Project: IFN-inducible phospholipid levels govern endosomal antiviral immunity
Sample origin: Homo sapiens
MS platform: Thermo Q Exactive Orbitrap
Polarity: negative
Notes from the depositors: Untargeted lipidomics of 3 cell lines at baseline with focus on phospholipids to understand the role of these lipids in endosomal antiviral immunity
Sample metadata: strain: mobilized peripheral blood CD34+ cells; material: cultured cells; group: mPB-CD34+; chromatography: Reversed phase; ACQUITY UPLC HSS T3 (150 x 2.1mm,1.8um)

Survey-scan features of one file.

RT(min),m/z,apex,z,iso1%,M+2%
11.69,225.9269,3.2e4,-,-,-
11.69,466.3043,2.6e4,-,-,-
11.69,189.8614,2.6e4,-,-,-
11.69,730.5758,1.2e4,-,-,-
11.71,760.5047,3.6e4,1,35,-
11.71,874.5646,3.5e4,1,71,-
11.71,735.4586,2.1e4,1,46,-
11.71,411.0958,1.7e4,-,-,-
11.71,747.4945,1.6e4,-,-,-
11.71,641.5392,1.4e4,-,-,-
11.71,311.1513,1.3e4,-,-,-
11.71,837.5584,1.2e4,-,-,-
11.71,353.2018,1.1e4,-,-,-
11.71,467.1101,1.0e4,-,-,-
11.71,332.2723,9.6e3,-,-,-
11.71,187.1339,8.5e3,-,-,-
11.74,759.6203,2.7e4,-,-,-
11.74,250.1457,1.6e4,-,-,-
11.74,890.5841,1.5e4,-,-,-
11.74,446.3584,1.4e4,-,-,-
11.74,948.5471,1.4e4,-,-,-
11.74,561.3075,1.4e4,-,-,-
11.74,439.2856,1.2e4,-,-,-
11.74,279.1647,1.2e4,-,-,-
11.74,469.2679,1.1e4,-,-,-
11.74,717.5734,9.5e3,-,-,-
11.76,164.0826,2.7e4,-,-,-
11.76,584.3572,2.4e4,-,-,-
11.76,165.8371,2.1e4,-,-,-
11.76,220.8735,1.7e4,-,-,-
11.76,533.4086,1.1e4,-,-,-
11.76,536.1683,1.0e4,-,-,-
11.76,385.1415,1.0e4,-,-,-
11.78,657.5821,2.7e4,1,41,-
11.78,341.2076,2.7e4,-,-,-
11.78,640.5918,2.6e4,-,-,-
11.78,625.4714,1.4e4,-,-,-
11.78,371.1256,1.3e4,-,-,-
11.78,645.5342,1.2e4,-,-,-
11.78,478.1516,1.1e4,-,-,-
11.78,1014.6808,9.8e3,-,-,-
11.78,193.8541,9.1e3,-,-,-
11.81,786.5096,2.7e4,-,-,-
11.81,660.3702,2.1e4,-,-,-
11.81,596.3751,1.4e4,-,-,-
11.81,236.0970,1.3e4,-,-,-
11.81,654.6070,1.3e4,-,-,-
11.81,804.5800,9.9e3,-,-,-
11.81,238.9489,9.7e3,-,-,-
11.81,764.4848,8.6e3,-,-,-
11.83,417.2125,3.3e4,-,-,-
11.83,197.9067,2.7e4,-,-,-
11.83,451.3115,1.8e4,-,-,-
11.83,249.8929,1.7e4,-,-,-
11.83,465.3274,1.6e4,-,-,-
11.85,1261.8211,3.2e4,1,83,42
11.85,812.5518,2.8e4,1,59,-
11.85,815.5241,2.5e4,1,47,-
11.85,198.9042,2.4e4,-,-,-
11.85,656.3972,1.6e4,-,-,-
11.85,270.2167,1.2e4,-,-,-
11.85,674.3994,1.2e4,-,-,-
11.85,751.5070,8.8e3,-,-,-
11.88,191.8583,1.9e4,-,-,-
11.88,901.5871,1.2e4,-,-,-
11.88,437.1097,1.1e4,-,-,-
11.88,325.1659,1.0e4,-,-,-
11.90,453.3968,3.0e4,-,-,-
11.90,835.6212,1.1e4,-,-,-
11.90,1305.9571,1.1e4,-,-,-
11.90,248.0809,1.1e4,-,-,-
11.90,801.5745,1.1e4,-,-,-
11.92,1235.8054,2.3e4,1,64,-
11.92,673.3974,1.8e4,-,-,-
11.92,283.2122,1.6e4,-,-,-
11.92,1205.9646,1.6e4,-,-,-
11.92,710.4819,1.5e4,-,-,-
11.92,675.3959,1.1e4,-,-,-
11.92,797.5138,9.2e3,-,-,-
11.92,183.1389,8.8e3,-,-,-
11.95,411.1671,2.5e4,-,-,-
11.95,900.5803,2.0e4,-,-,-
11.95,733.5543,1.8e4,-,-,-
11.95,519.3925,1.7e4,-,-,-
11.95,176.0828,1.6e4,-,-,-
11.95,857.6795,1.5e4,-,-,-
11.95,151.0872,1.5e4,-,-,-
11.95,163.0873,1.5e4,-,-,-
11.95,154.0869,1.4e4,-,-,-
11.95,151.0508,1.3e4,-,-,-
11.95,241.1202,1.2e4,-,-,-
11.95,192.1144,1.2e4,-,-,-
11.95,222.1254,1.2e4,-,-,-
11.95,1105.9709,1.2e4,-,-,-
11.95,181.0981,1.1e4,-,-,-
11.95,723.4523,1.0e4,-,-,-
11.95,204.1144,1.0e4,-,-,-
11.95,211.1707,9.2e3,-,-,-
11.95,178.8802,8.0e3,-,-,-
11.97,708.5307,3.1e4,-,-,-
11.97,323.1697,2.6e4,-,-,-
11.97,367.3598,1.2e4,-,-,-
11.97,722.6701,1.0e4,-,-,-
11.97,295.2292,8.4e3,-,-,-
11.97,225.1501,8.3e3,-,-,-
11.99,207.0124,3.4e4,-,-,-
11.99,240.1613,2.8e4,-,-,-
11.99,679.4064,2.8e4,-,-,-
11.99,397.1494,2.5e4,-,-,-
11.99,745.5542,1.8e4,-,-,-
11.99,566.1041,1.1e4,-,-,-
11.99,311.1889,9.3e3,-,-,-
11.99,197.1184,8.8e3,-,-,-
12.02,867.5544,3.5e4,1,47,-
12.02,567.3933,1.7e4,-,-,-
12.02,722.5004,1.6e4,-,-,-
12.02,482.3354,1.6e4,-,-,-
12.02,718.3363,1.5e4,-,-,-
12.02,757.4096,1.5e4,1,63,-
12.02,264.9372,1.4e4,-,-,-
12.02,223.9352,1.0e4,-,-,-
12.02,439.2856,8.2e3,-,-,-
12.04,1465.9740,9.2e3,-,-,-
12.04,798.6009,8.7e3,-,-,-
12.06,840.5361,1.5e4,-,-,-
12.06,342.2005,1.3e4,-,-,-
12.06,197.1548,1.1e4,-,-,-
12.06,896.6596,1.0e4,-,-,-
12.06,820.5907,9.9e3,-,-,-
12.06,203.0328,9.8e3,-,-,-
12.09,561.3976,1.9e4,-,-,-
12.09,765.5069,1.3e4,-,-,-
12.09,1280.0017,1.1e4,-,-,-
12.09,792.5255,1.1e4,-,-,-
12.09,289.9036,8.4e3,-,-,-
12.11,788.5497,3.0e4,1,45,-
12.11,183.0114,2.3e4,-,-,-
12.11,783.5137,1.3e4,-,-,-
12.11,563.4014,1.3e4,-,-,-
12.11,403.1970,1.0e4,-,-,-
12.11,881.6113,9.3e3,-,-,-
12.11,599.3326,9.1e3,-,-,-
12.11,203.9412,8.6e3,-,-,-
12.13,705.5559,3.2e4,-,-,-
12.13,605.4489,2.9e4,-,-,-
12.13,778.5983,1.5e4,-,-,-
12.13,796.6008,1.4e4,-,-,-
12.13,653.5028,1.2e4,-,-,-
12.13,270.2168,1.1e4,-,-,-
12.16,643.3793,1.3e4,-,-,-
12.16,467.4124,1.2e4,-,-,-
12.16,818.6326,1.1e4,-,-,-
12.16,224.8716,1.1e4,-,-,-
12.16,537.3246,1.1e4,-,-,-
12.16,527.2920,8.6e3,-,-,-
12.18,293.1810,2.2e4,-,-,-
12.18,712.4957,2.2e4,-,-,-
12.18,692.5433,1.9e4,-,-,-
12.18,201.8481,1.6e4,-,-,-
12.18,987.7949,1.1e4,-,-,-
12.20,178.0984,3.0e4,-,-,-
12.20,791.5228,2.3e4,-,-,-
12.20,190.0986,2.3e4,-,-,-
12.20,151.0872,1.6e4,-,-,-
12.20,166.0871,1.5e4,-,-,-
12.20,266.1525,1.5e4,-,-,-
12.20,167.0823,1.3e4,-,-,-
12.20,222.8746,1.1e4,-,-,-
12.20,173.0818,9.7e3,-,-,-
12.20,473.3083,9.3e3,-,-,-
12.23,814.5667,3.3e4,-,-,-
12.23,937.6353,1.1e4,-,-,-
12.23,808.6307,1.0e4,-,-,-
12.25,639.4872,3.5e4,-,-,-
12.25,519.1516,2.7e4,-,-,-
12.25,893.5711,1.8e4,-,-,-
12.25,299.1605,1.2e4,-,-,-
12.25,510.3498,1.1e4,-,-,-
12.25,440.1535,1.1e4,-,-,-
12.25,254.2216,1.0e4,-,-,-
12.25,179.0712,9.5e3,-,-,-
12.25,701.5974,9.4e3,-,-,-
12.25,756.4676,8.9e3,-,-,-
12.25,197.1549,8.8e3,-,-,-
12.25,812.5489,8.6e3,-,-,-
12.27,916.6121,3.3e4,1,72,-
12.27,751.5079,1.0e4,-,-,-
12.30,919.5858,2.3e4,1,53,-
12.30,890.5964,2.1e4,1,75,-
12.30,831.6628,1.9e4,-,-,-
12.30,709.5335,1.6e4,-,-,-
12.30,283.1386,1.5e4,-,-,-
12.30,162.9395,1.4e4,-,-,-
12.30,855.5644,8.8e3,-,-,-
12.32,637.5920,3.5e4,1,42,-
12.32,814.5406,2.5e4,-,-,-
12.32,795.5987,2.2e4,-,-,-
12.32,703.4172,1.0e4,-,-,-
12.34,654.5822,3.5e4,1,40,-
12.34,595.3731,3.1e4,-,-,-
12.34,777.5951,2.5e4,-,-,-
12.34,873.7083,1.5e4,-,-,-
12.34,765.5832,1.1e4,-,-,-
12.34,385.1415,9.4e3,-,-,-
12.34,494.2139,9.4e3,-,-,-
12.34,733.5538,9.4e3,-,-,-
12.34,938.6365,8.8e3,-,-,-
12.34,521.3296,8.2e3,-,-,-
12.37,1305.9591,1.0e4,-,-,-
12.37,422.0815,9.4e3,-,-,-
12.39,938.7063,1.2e4,-,-,-
12.39,1379.9957,1.1e4,-,-,-
12.39,448.1392,8.6e3,-,-,-
12.41,1263.8364,2.6e4,1,91,-
12.41,755.4661,1.6e4,-,-,-
12.41,535.3877,1.2e4,-,-,-
12.41,1014.6813,9.9e3,-,-,-
12.41,417.1839,7.8e3,-,-,-
12.44,556.2260,1.1e4,-,-,-
12.44,955.6297,1.0e4,-,-,-
12.44,311.1889,8.2e3,-,-,-
12.46,1105.9726,1.4e4,-,-,-
12.46,403.1966,8.5e3,-,-,-
12.48,691.5404,3.6e4,-,-,-
12.48,928.6110,2.3e4,1,60,-
12.48,685.4285,1.9e4,-,-,-
12.48,223.9352,1.1e4,-,-,-
12.51,653.5031,3.3e4,-,-,-
12.51,516.3949,1.3e4,-,-,-
12.53,655.3951,3.3e4,-,-,-
12.53,199.8499,3.0e4,-,-,-
12.53,224.9331,1.1e4,-,-,-
12.53,264.9371,9.5e3,-,-,-
12.53,832.6660,9.0e3,-,-,-
12.55,713.6451,2.8e4,-,-,-
12.55,720.5011,1.4e4,-,-,-
12.55,578.2156,1.3e4,-,-,-
12.55,835.6208,1.2e4,-,-,-
12.55,710.6697,1.2e4,-,-,-
12.55,797.4046,1.1e4,-,-,-
12.55,162.0193,1.0e4,-,-,-
12.55,701.3468,1.0e4,-,-,-
12.55,234.9302,8.5e3,-,-,-
12.55,404.1063,8.5e3,-,-,-
12.58,696.6544,2.7e4,1,48,-
12.58,934.7323,2.0e4,-,-,-
12.58,788.5500,1.5e4,-,-,-
12.58,1265.9867,1.4e4,-,-,-
12.58,213.0158,1.2e4,-,-,-
12.58,200.9402,1.1e4,-,-,-
12.58,479.4855,1.0e4,-,-,-
12.60,817.5386,2.5e4,-,-,-
12.60,954.6241,1.2e4,-,-,-
12.60,197.1184,1.2e4,-,-,-
12.60,178.8803,1.1e4,-,-,-
12.60,254.2217,9.2e3,-,-,-
12.62,494.3611,2.4e4,-,-,-
12.62,654.5062,1.3e4,-,-,-
12.62,478.1517,1.1e4,-,-,-
12.62,211.1707,8.8e3,-,-,-
12.62,179.0712,8.8e3,-,-,-
12.65,816.5341,2.8e4,-,-,-
12.65,948.5992,1.7e4,-,-,-
12.65,925.5573,1.2e4,-,-,-
12.65,197.1548,9.0e3,-,-,-
12.67,939.6350,2.6e4,-,-,-
12.67,818.5395,1.8e4,-,-,-
12.67,606.4513,1.6e4,-,-,-
12.67,481.4282,1.4e4,-,-,-
12.67,808.6303,1.1e4,-,-,-
12.67,465.1292,9.3e3,-,-,-
12.69,698.4444,2.7e4,-,-,-
12.69,638.4220,2.0e4,-,-,-
12.69,706.5585,1.8e4,-,-,-
12.69,743.3940,1.8e4,-,-,-
12.69,806.4990,1.8e4,-,-,-
12.69,937.5575,1.7e4,1,53,-
12.69,911.5404,1.4e4,-,-,-
12.69,914.5172,1.0e4,-,-,-
12.69,1014.6824,9.0e3,-,-,-
12.72,823.4903,3.7e4,1,52,-
12.72,908.5688,3.4e4,1,55,-
12.72,801.5096,2.4e4,-,-,-
12.72,822.4862,2.4e4,-,-,-
12.72,894.5516,2.4e4,1,47,-
12.72,882.5840,2.3e4,1,72,-
12.72,820.5147,2.0e4,-,-,-
12.72,619.4645,1.5e4,-,-,-
12.72,864.4534,1.2e4,-,-,-
12.72,820.5915,1.2e4,-,-,-
12.72,371.1570,1.1e4,-,-,-
12.72,980.6836,1.0e4,-,-,-
12.72,816.5657,9.9e3,-,-,-
12.72,397.3340,8.9e3,-,-,-
12.72,240.9256,8.7e3,-,-,-
12.74,895.5906,2.5e4,1,57,-
12.74,928.5330,1.9e4,-,-,-
12.74,940.6376,1.7e4,-,-,-
12.74,951.5728,1.5e4,-,-,-
12.74,934.4846,1.5e4,-,-,-
12.74,954.5487,1.5e4,-,-,-
12.74,697.3871,1.4e4,-,-,-
12.74,250.1458,1.1e4,-,-,-
12.76,875.5225,1.2e4,-,-,-
12.76,353.2019,1.1e4,-,-,-
12.76,344.9806,1.0e4,-,-,-
12.79,167.0823,1.2e4,-,-,-
12.79,282.2451,1.2e4,-,-,-
12.79,453.3062,1.1e4,-,-,-
12.79,163.0873,1.0e4,-,-,-
12.81,895.6590,1.8e4,-,-,-
12.81,1465.9759,1.2e4,-,-,-
12.81,723.4523,1.1e4,-,-,-
12.81,874.7103,1.1e4,-,-,-
12.81,249.1542,1.1e4,-,-,-
12.81,151.0508,1.1e4,-,-,-
12.83,772.5321,2.3e4,-,-,-
12.83,744.3961,9.6e3,-,-,-
12.83,533.4086,9.2e3,-,-,-
12.85,893.6151,2.9e4,-,-,-
12.85,268.1930,1.5e4,-,-,-
12.85,556.2263,1.0e4,-,-,-
12.85,162.0193,9.1e3,-,-,-
12.88,881.6100,1.4e4,-,-,-
12.88,197.1548,1.0e4,-,-,-
12.88,494.2141,8.8e3,-,-,-
12.90,815.5578,3.5e4,-,-,-
12.90,469.2680,1.2e4,-,-,-
12.90,166.0870,1.1e4,-,-,-
12.90,203.0239,8.6e3,-,-,-
12.92,687.5450,3.7e4,1,39,-
12.92,904.6113,3.5e4,1,53,-
12.92,706.6390,3.4e4,1,50,-
12.92,682.5946,1.8e4,-,-,-
12.92,832.5474,1.4e4,-,-,-
12.92,1014.6821,1.2e4,-,-,-
12.92,835.6212,1.2e4,-,-,-
12.92,474.3398,9.6e3,-,-,-
12.92,896.6597,8.4e3,-,-,-
12.95,287.0457,3.1e4,-,-,-
12.95,295.2292,1.1e4,-,-,-
12.95,234.9302,9.6e3,-,-,-
12.97,930.6271,1.4e4,-,-,-
12.97,596.3753,1.3e4,-,-,-
12.97,339.2345,1.1e4,-,-,-
12.97,342.2006,9.9e3,-,-,-
12.99,637.4202,3.3e4,-,-,-
12.99,885.5713,1.8e4,-,-,-
12.99,918.6268,1.5e4,-,-,-
12.99,768.5241,1.5e4,-,-,-
12.99,190.0986,1.4e4,-,-,-
12.99,176.0828,1.4e4,-,-,-
12.99,699.4440,1.2e4,-,-,-
12.99,211.1343,1.1e4,-,-,-
12.99,782.5000,1.1e4,-,-,-
12.99,178.8803,1.1e4,-,-,-
12.99,535.3876,9.8e3,-,-,-
12.99,254.2217,9.1e3,-,-,-
13.02,359.0856,3.4e4,-,-,-
13.02,824.6198,3.4e4,1,40,-
13.02,283.1929,3.3e4,-,-,-
13.02,642.3814,3.1e4,-,-,-
13.02,856.6923,2.2e4,1,39,-
13.02,808.5160,2.0e4,-,-,-
13.02,803.5252,1.9e4,-,-,-
13.02,519.1782,1.6e4,-,-,-
13.02,904.5335,1.5e4,-,-,-
13.02,680.4080,1.4e4,-,-,-
13.02,821.5598,1.4e4,-,-,-
13.02,870.7077,1.3e4,-,-,-
13.02,422.0816,1.3e4,-,-,-
13.02,403.3083,1.2e4,-,-,-
13.02,972.6352,1.1e4,-,-,-
13.02,355.1135,1.1e4,-,-,-
13.02,193.8396,1.1e4,-,-,-
13.02,778.3939,1.0e4,-,-,-
13.04,483.1540,2.5e4,-,-,-
13.04,858.5554,2.4e4,-,-,-
13.04,901.5563,1.2e4,-,-,-
13.04,154.0505,1.2e4,-,-,-
13.04,184.9609,1.0e4,-,-,-
13.06,884.5668,3.8e4,-,-,-
13.06,910.5830,3.2e4,1,64,-
13.06,792.5352,2.8e4,-,-,-
13.06,844.6008,2.6e4,-,-,-
13.06,818.5512,2.2e4,-,-,-
13.06,896.5643,2.1e4,1,89,-
13.06,871.5521,1.6e4,-,-,-
13.06,395.1317,1.2e4,-,-,-
13.06,844.5346,1.1e4,-,-,-
13.06,987.7947,1.1e4,-,-,-
13.06,167.0823,8.2e3,-,-,-
13.09,213.0157,1.2e4,-,-,-
13.09,211.0634,1.0e4,-,-,-
13.09,797.4045,9.5e3,-,-,-
13.09,795.5414,9.2e3,-,-,-
13.09,196.9944,7.8e3,-,-,-
13.11,825.5071,2.3e4,-,-,-
13.11,578.2157,1.2e4,-,-,-
13.11,279.1648,1.1e4,-,-,-
